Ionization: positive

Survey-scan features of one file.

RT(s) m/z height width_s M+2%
907 112.978 1.3e1 3 -
907 492.472 1.1e1 5 -
907 100.070 5.1e0 5 -
908 580.586 2.2e1 3 -
908 578.556 2.1e1 6 -
908 188.983 1.6e1 5 -
908 125.973 1.5e1 11 -
908 103.957 1.4e1 13 -
908 541.198 1.1e1 4 -
908 288.906 7.1e0 3 -
908 607.638 6.1e0 4 -
908 124.959 7.4e0 5 -
908 111.576 5.5e0 4 -
909 113.968 2.5e1 9 -
909 286.904 3.1e1 7 -
909 715.204 1.4e1 11 -
909 567.583 1.2e1 3 -
910 146.981 2.5e1 3 -
910 622.645 1.7e1 4 -
910 602.563 1.7e1 7 -
910 111.282 1.4e1 8 -
910 341.899 1.2e1 12 -
910 566.572 2.5e1 7 -
910 582.589 1.4e1 7 -
910 109.519 1.1e1 9 -
910 201.976 8.1e0 5 -
910 108.518 4.1e0 6 -
911 285.911 1.3e1 5 -
911 623.622 9.3e0 4 -
911 111.128 8.1e0 4 -
911 522.509 3.1e1 6 -
911 560.515 2.2e1 10 -
911 215.890 1.4e1 4 -
911 287.899 8.1e0 5 -
912 114.017 3.5e1 20 -
912 508.490 2.0e1 7 -
912 550.533 2.8e1 8 -
912 534.494 1.8e1 4 -
912 167.987 1.5e1 5 -
912 468.457 1.2e1 9 -
912 619.604 1.1e1 5 -
912 207.017 1.1e1 5 -
912 530.471 8.1e0 5 -
912 651.680 8.1e0 4 -
912 105.953 7.1e0 4 -
913 165.996 3.4e1 4 -
913 512.513 1.7e1 5 -
913 624.647 1.7e1 6 -
913 574.529 1.7e1 4 -
913 683.641 5.1e0 4 -
913 534.503 2.0e1 6 -
913 137.967 1.6e1 3 -
913 112.121 1.5e1 3 -
913 691.669 1.1e1 5 -
913 514.529 9.5e0 6 -
914 591.262 1.9e1 4 -
914 928.230 8.1e0 3 -
915 566.563 2.8e1 5 -
915 156.993 2.3e1 9 -
915 588.558 1.6e1 6 -
915 636.640 1.2e1 5 -
915 124.967 1.6e1 4 -
915 111.279 1.5e1 6 -
915 494.468 1.5e1 3 -
915 456.458 1.1e1 4 -
915 136.029 1.0e1 4 -
915 532.479 9.1e0 4 -
915 587.541 7.6e0 8 -
916 538.534 2.8e1 11 -
916 524.518 2.8e1 8 -
916 564.556 2.6e1 4 -
916 622.635 2.2e1 6 -
916 662.661 1.4e1 10 -
916 110.938 1.2e1 5 -
916 580.590 2.1e1 6 -
916 224.991 1.4e1 4 -
916 497.478 9.9e0 5 -
917 102.092 6.8e0 4 -
917 593.584 2.0e1 5 -
917 183.968 1.9e1 6 -
917 563.548 1.4e1 5 -
917 451.790 9.3e0 5 -
917 136.023 9.1e0 3 -
917 645.626 9.1e0 4 -
917 623.601 8.0e0 4 -
917 201.979 7.2e0 5 -
918 313.908 2.4e1 8 -
918 100.962 2.0e1 5 -
918 715.209 1.4e1 8 -
918 313.271 1.4e1 4 -
918 111.978 1.2e1 4 -
918 146.981 3.3e1 6 -
918 538.545 3.2e1 6 -
918 537.165 1.9e1 5 -
918 574.543 1.7e1 6 -
918 124.964 1.3e1 6 -
918 178.988 9.7e0 3 -
919 556.183 3.0e1 5 -
919 525.512 1.3e1 5 -
919 154.970 1.3e1 7 -
919 188.985 1.2e1 3 -
919 558.511 1.2e1 3 -
919 101.963 1.2e1 6 -
919 102.506 1.1e1 13 -
919 487.371 1.1e1 4 -
919 714.689 1.0e1 4 -
919 494.804 3.2e1 9 -
919 338.347 3.2e1 7 -
919 286.908 2.9e1 8 -
919 102.130 1.6e1 5 -
919 112.972 1.3e1 4 -
919 535.489 9.6e0 4 -
919 163.989 8.0e0 3 -
920 594.594 2.6e1 6 -
920 632.606 1.7e1 5 -
920 588.545 1.7e1 6 -
920 569.590 1.1e1 5 -
920 533.487 6.1e0 6 -
920 546.500 1.9e1 10 -
920 101.967 1.4e1 6 -
920 584.505 1.2e1 3 -
920 511.498 1.1e1 4 -
920 670.610 9.1e0 4 -
920 149.018 7.4e0 4 -
921 620.616 2.3e1 10 -
921 513.528 9.1e0 2 -
921 510.502 2.5e1 6 -
921 496.497 1.9e1 6 -
921 137.967 1.7e1 7 -
921 285.917 1.2e1 5 -
921 680.709 7.0e0 4 -
922 117.962 2.7e1 22 -
922 554.566 2.5e1 4 -
922 630.587 1.6e1 6 -
922 661.654 1.1e1 6 -
922 109.516 8.6e0 5 -
923 548.516 2.7e1 5 -
923 258.914 1.1e1 4 -
923 507.278 9.1e0 3 -
923 100.961 2.2e1 15 -
923 258.907 1.5e1 6 -
923 102.133 1.3e1 2 -
923 112.969 1.1e1 5 -
923 157.094 8.1e0 3 -
923 171.149 8.1e0 3 -
924 453.795 3.5e1 12 -
924 566.565 3.3e1 5 -
924 602.559 1.4e1 5 -
924 558.513 1.1e1 4 -
924 112.090 9.6e0 4 -
924 539.541 1.7e1 6 -
924 179.000 1.4e1 6 -
924 451.801 1.0e1 3 -
924 299.893 7.1e0 5 -
924 161.973 5.1e0 5 -
925 138.976 2.8e1 5 -
925 560.512 1.8e1 8 -
925 138.982 3.2e1 6 -
925 526.524 2.4e1 3 -
925 113.968 2.3e1 6 -
925 560.530 1.9e1 5 -
925 674.661 1.8e1 4 -
925 156.988 1.6e1 4 -
925 605.591 1.2e1 5 -
926 522.506 2.9e1 9 -
926 506.475 1.5e1 6 -
926 672.655 1.4e1 3 -
926 593.581 1.4e1 5 -
926 633.632 1.2e1 6 -
926 645.611 1.1e1 5 -
926 700.673 7.4e0 4 -
926 620.613 2.8e1 4 -
926 610.645 1.8e1 6 -
926 111.121 7.1e0 3 -
927 550.528 3.7e1 7 -
927 580.590 3.2e1 2 -
927 526.544 2.7e1 7 -
927 622.634 2.1e1 5 -
927 339.346 1.4e1 4 -
927 274.908 9.1e0 8 -
927 512.525 2.5e1 6 -
927 688.673 2.1e1 4 -
927 137.970 1.8e1 5 -
927 109.521 1.2e1 12 -
928 564.557 3.2e1 7 -
928 562.538 3.0e1 6 -
928 565.554 2.2e1 11 -
928 113.516 1.7e1 4 -
928 285.913 1.4e1 3 -
928 715.213 1.4e1 4 -
928 112.117 1.4e1 2 -
928 124.959 1.0e1 6 -
928 169.982 6.8e0 3 -
929 508.482 2.6e1 7 -
929 534.508 2.5e1 7 -
929 241.891 2.4e1 5 -
929 103.957 1.8e1 8 -
929 928.245 1.2e1 4 -
929 525.526 1.2e1 4 -
929 207.015 8.1e0 3 -
929 592.584 2.8e1 4 -
929 540.556 2.2e1 4 -
929 630.611 1.6e1 7 -
929 156.991 1.4e1 8 -
929 124.967 1.3e1 17 -
929 530.475 1.2e1 4 -
929 102.506 9.1e0 3 -
929 111.895 6.6e0 4 -
930 618.600 2.7e1 5 -
930 286.907 2.5e1 7 -
930 546.504 2.0e1 4 -
930 581.586 1.6e1 5 -
930 142.993 3.3e1 23 -
930 597.636 9.1e0 3 -
930 653.708 7.1e0 4 -
930 172.984 7.1e0 5 -
930 659.642 6.1e0 6 -
931 256.916 2.0e1 7 -
931 247.883 8.1e0 6 -
931 522.491 2.8e1 2 -
931 494.471 2.0e1 7 -
931 633.629 1.6e1 4 -
931 551.550 1.3e1 5 -
931 102.091 9.1e0 4 -
932 302.895 3.1e1 4 -
932 510.508 2.7e1 6 -
932 638.635 2.0e1 8 -
932 567.563 1.5e1 5 -
932 167.985 1.4e1 5 -
932 622.626 3.2e1 5 -
932 648.643 2.5e1 7 -
932 560.522 2.2e1 5 -
932 652.651 2.0e1 3 -
932 575.406 1.0e1 5 -
932 716.705 8.1e0 4 -
933 536.511 3.6e1 6 -
933 524.524 2.8e1 10 -
933 634.638 2.4e1 4 -
933 113.964 2.0e1 9 -
933 182.194 1.3e1 11 -
933 413.273 1.3e1 4 -
933 137.966 1.1e1 5 -
933 494.827 2.3e1 4 -
933 662.673 2.1e1 6 -
933 136.024 1.2e1 5 -
933 185.992 1.2e1 3 -
934 606.609 3.6e1 6 -
934 609.624 2.0e1 5 -
934 650.657 2.0e1 5 -
934 158.961 1.2e1 5 -
934 101.013 3.1e1 6 -
934 565.546 2.3e1 4 -
934 715.200 1.7e1 4 -
935 520.483 2.1e1 5 -
935 635.638 1.3e1 4 -
935 511.511 1.3e1 6 -
935 562.535 3.6e1 9 -
935 618.599 2.8e1 6 -
935 494.477 2.2e1 5 -
935 224.996 1.6e1 4 -
935 569.588 1.6e1 9 -
935 674.652 1.6e1 3 -
935 927.244 1.5e1 6 -
935 523.513 1.5e1 8 -
935 273.175 1.4e1 3 -
935 484.487 1.4e1 6 -
935 178.997 1.2e1 5 -
935 704.704 8.1e0 3 -
935 181.988 5.1e0 6 -
935 699.661 4.1e0 4 -
936 111.647 6.0e0 5 -
936 102.508 1.1e1 9 -
936 528.559 1.1e1 7 -
936 499.523 1.0e1 4 -
936 105.952 7.8e0 4 -
936 479.444 6.8e0 5 -
937 498.499 1.8e1 4 -
937 575.541 1.6e1 6 -
937 617.427 1.2e1 3 -
937 510.498 2.6e1 8 -
937 522.506 2.4e1 2 -
937 600.553 1.7e1 6 -
938 594.604 3.2e1 6 -
938 103.958 2.3e1 8 -
938 496.489 1.9e1 3 -
938 595.594 1.8e1 5 -
938 642.587 1.5e1 4 -
938 158.968 1.3e1 5 -
938 170.098 6.1e0 4 -
938 481.440 6.1e0 5 -
938 534.505 2.7e1 4 -
938 574.530 2.4e1 3 -
938 551.536 2.0e1 5 -
938 605.578 1.7e1 4 -
938 482.475 1.2e1 5 -
938 157.089 7.1e0 5 -
938 128.955 5.1e0 4 -
939 630.595 2.1e1 6 -
939 614.560 1.9e1 3 -
939 495.500 8.1e0 5 -
939 576.550 3.2e1 5 -
939 610.612 1.9e1 6 -
939 140.959 1.8e1 4 -
939 117.959 1.6e1 4 -
939 244.890 1.5e1 12 -
939 680.692 1.1e1 5 -
940 608.613 3.3e1 9 -
940 590.566 3.2e1 7 -
940 524.517 2.9e1 7 -
940 508.494 2.2e1 4 -
940 555.573 1.7e1 4 -
940 494.828 1.6e1 5 -
940 597.601 1.3e1 4 -
940 480.455 1.2e1 6 -
940 622.632 3.1e1 4 -
940 632.604 1.9e1 3 -
940 182.188 1.6e1 6 -
941 574.541 2.4e1 9 -
941 113.969 1.8e1 7 -
941 549.522 1.5e1 5 -
941 117.963 1.3e1 5 -
941 634.627 3.1e1 8 -
941 115.965 3.1e1 4 -
941 581.577 2.3e1 7 -
941 158.965 1.5e1 7 -
942 568.572 2.9e1 6 -
942 385.346 1.9e1 4 -
942 577.560 1.8e1 6 -
942 561.522 1.2e1 8 -
942 710.646 8.1e0 4 -
942 454.435 7.1e0 5 -
942 636.641 2.8e1 9 -
942 165.992 2.4e1 10 -
942 927.248 1.7e1 4 -
942 518.478 1.4e1 4 -
942 113.518 1.3e1 10 -
942 654.321 6.1e0 5 -
942 112.118 6.1e0 6 -
943 510.508 2.4e1 5 -
943 772.506 1.1e1 3 -
943 722.706 7.1e0 4 -
943 580.581 3.6e1 17 -
943 606.611 3.2e1 4 -
943 841.537 3.1e1 4 -
943 183.967 1.6e1 6 -
943 528.550 1.4e1 6 -
944 115.968 3.0e1 11 -
944 622.638 2.9e1 7 -
944 589.556 1.6e1 4 -
944 102.090 1.1e1 7 -
944 105.953 1.0e1 7 -
944 167.989 9.1e0 6 -
944 650.661 2.1e1 7 -
944 224.996 1.3e1 6 -
944 258.904 1.0e1 3 -
945 186.983 3.1e1 6 -
945 526.539 2.3e1 7 -
945 603.565 1.2e1 5 -
945 181.988 9.1e0 7 -
945 679.736 6.1e0 3 -
945 594.598 3.5e1 6 -
945 557.582 1.3e1 5 -
945 302.907 1.2e1 7 -
945 136.017 1.1e1 3 -
945 109.523 1.0e1 6 -
945 613.552 9.1e0 4 -
945 710.678 6.1e0 4 -
946 620.617 3.1e1 11 -
946 638.659 2.4e1 6 -
946 512.521 2.4e1 6 -
946 598.632 1.7e1 7 -
946 576.557 3.7e1 6 -
946 617.586 1.1e1 2 -
947 582.587 2.7e1 3 -
947 646.624 2.7e1 5 -
947 551.531 2.3e1 3 -
947 600.557 1.9e1 8 -
947 102.511 1.1e1 5 -
947 114.015 1.6e1 4 -
947 621.638 1.5e1 4 -
948 524.511 3.3e1 8 -
948 628.596 2.3e1 5 -
948 676.667 2.0e1 11 -
948 619.606 1.6e1 4 -
948 927.239 1.6e1 4 -
948 397.212 3.6e1 5 -
948 590.561 3.0e1 4 -
948 632.629 2.7e1 4 -
948 136.024 1.3e1 6 -
948 514.516 1.3e1 6 -
948 637.632 1.3e1 3 -
948 466.427 1.0e1 3 -
949 570.479 1.4e1 4 -
949 113.520 8.2e0 3 -
949 610.634 2.8e1 3 -
949 636.651 2.8e1 8 -
949 664.664 1.9e1 4 -
949 539.528 1.9e1 6 -
949 520.492 1.9e1 3 -
950 649.645 1.9e1 10 -
